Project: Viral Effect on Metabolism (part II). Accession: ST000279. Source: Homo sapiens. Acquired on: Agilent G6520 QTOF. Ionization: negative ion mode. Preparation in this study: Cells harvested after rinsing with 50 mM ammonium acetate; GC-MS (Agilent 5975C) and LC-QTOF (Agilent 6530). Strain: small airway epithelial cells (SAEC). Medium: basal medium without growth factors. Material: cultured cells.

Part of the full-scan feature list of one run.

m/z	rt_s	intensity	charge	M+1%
727.994	6	3.8e3	-	-
336.326	6	3.3e3	-	-
235.046	9	2.1e3	-	-
221.029	10	2.7e3	-	-
266.151	10	1.6e3	-	-
230.992	12	3.1e3	-	-
156.951	15	1.2e3	-	-
196.994	18	1.5e3	-	-
254.071	19	1.5e3	-	-
327.019	19	1.5e3	-	-
271.023	21	2.2e3	-	-
289.114	26	1.2e3	-	-
344.987	27	1.4e3	-	-
307.015	28	2.0e3	-	-
265.025	29	1.5e3	-	-
230.989	30	3.1e3	-	-
344.995	31	1.2e3	-	-
269.247	33	1.9e3	-	-
291.102	33	1.9e3	-	-
312.988	33	1.3e3	-	-
276.050	34	1.3e3	-	-
311.169	37	1.5e3	-	-
194.985	38	1.2e3	-	-
195.043	41	1.3e3	-	-
289.077	42	1.6e3	-	-
405.096	42	1.2e3	-	-
138.019	45	1.4e3	-	-
277.051	46	1.2e3	-	-
307.011	47	1.9e3	-	-
397.135	49	1.4e3	1	36
269.247	53	1.7e3	-	-
291.098	53	1.7e3	-	-
208.934	54	1.4e3	-	-
235.044	56	1.5e3	-	-
388.133	56	1.2e3	-	-
271.023	60	2.3e3	-	-
494.969	60	1.7e3	-	-
383.120	60	1.2e3	-	-
344.993	60	1.2e3	-	-
112.986	61	1.3e3	-	-
423.098	62	1.2e3	-	-
365.264	64	1.3e3	-	-
263.101	65	1.4e3	-	-
312.989	66	1.3e3	-	-
194.985	68	1.2e3	-	-
344.991	70	1.3e3	-	-
388.134	71	1.2e3	-	-
307.016	73	1.8e3	-	-
235.000	73	1.4e3	-	-
441.118	73	1.2e3	-	-
230.991	74	3.4e3	-	-
235.044	75	1.3e3	-	-
394.974	78	1.7e3	-	-
244.985	78	1.2e3	-	-
289.074	79	1.5e3	-	-
345.089	80	2.0e3	-	-
594.963	80	1.7e3	-	-
365.262	80	1.5e3	-	-
165.023	80	1.4e3	-	-
366.052	81	1.4e3	-	-
196.998	83	1.4e3	-	-
265.026	84	1.6e3	-	-
271.021	85	2.1e3	-	-
271.027	86	2.2e3	-	-
286.047	86	1.7e3	-	-
263.043	87	2.7e3	-	-
231.022	87	1.7e3	-	-
276.047	87	1.2e3	-	-
234.048	89	2.3e3	-	-
254.075	89	1.3e3	-	-
265.030	89	1.3e3	-	-
235.001	89	1.2e3	-	-
230.988	91	3.4e3	-	-
233.002	91	2.2e3	-	-
194.056	92	2.1e3	-	-
276.050	92	1.3e3	-	-
145.035	92	1.2e3	-	-
248.056	93	1.9e3	-	-
341.030	93	1.4e3	-	-
194.986	93	1.3e3	-	-
265.027	94	1.4e3	-	-
325.023	96	2.7e3	-	-
682.587	96	1.2e3	-	-
307.016	97	1.6e3	-	-
538.518	98	2.9e3	1	31
242.176	98	1.8e3	-	-
570.470	98	1.5e3	1	58
600.506	98	1.2e3	-	-
286.102	99	3.9e3	-	-
205.160	99	2.9e3	-	-
598.537	99	2.1e3	-	-
534.487	99	1.7e3	-	-
280.930	100	3.3e3	-	-
282.928	100	3.1e3	-	-
320.901	100	2.6e3	-	-
494.869	100	2.0e3	-	-
239.238	100	1.4e3	-	-
343.168	100	1.2e3	-	-
313.079	101	3.6e3	1	32
239.060	101	3.4e3	-	-
